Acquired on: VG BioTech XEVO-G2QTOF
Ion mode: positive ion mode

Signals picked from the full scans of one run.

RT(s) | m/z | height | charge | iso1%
56 | 157.011 | 2.8e2 | - | -
56 | 143.127 | 5.5e2 | - | -
56 | 115.038 | 5.2e2 | - | -
56 | 149.062 | 4.4e2 | - | -
56 | 739.169 | 3.0e2 | - | -
56 | 494.006 | 4.8e2 | - | -
56 | 418.155 | 4.4e2 | - | -
56 | 289.084 | 3.8e2 | - | -
57 | 836.128 | 7.3e2 | - | -
57 | 147.065 | 7.1e2 | - | -
57 | 723.197 | 4.0e2 | - | -
57 | 95.049 | 3.9e2 | - | -
57 | 256.101 | 2.8e2 | - | -
57 | 783.205 | 5.0e2 | - | -
57 | 189.039 | 4.4e2 | - | -
57 | 591.977 | 4.0e2 | 1 | 34
57 | 378.020 | 3.3e2 | - | -
57 | 124.039 | 3.2e2 | - | -
57 | 259.076 | 2.8e2 | - | -
57 | 410.012 | 5.0e2 | - | -
57 | 429.930 | 4.3e2 | - | -
57 | 113.025 | 3.8e2 | - | -
57 | 168.992 | 3.5e2 | - | -
57 | 243.025 | 3.0e2 | - | -
57 | 838.129 | 2.9e2 | - | -
57 | 306.002 | 6.5e2 | - | -
57 | 175.107 | 6.0e2 | - | -
57 | 143.125 | 6.0e2 | - | -
57 | 541.143 | 5.5e2 | 2 | 33
57 | 271.082 | 4.1e2 | - | -
57 | 349.071 | 2.9e2 | - | -
57 | 577.115 | 2.8e2 | - | -
57 | 289.097 | 6.2e2 | - | -
57 | 426.160 | 6.0e2 | 1 | 21
57 | 115.041 | 5.1e2 | - | -
57 | 723.184 | 4.5e2 | - | -
57 | 302.135 | 4.2e2 | - | -
57 | 576.115 | 4.0e2 | - | -
57 | 187.108 | 3.5e2 | - | -
57 | 397.040 | 6.2e2 | - | -
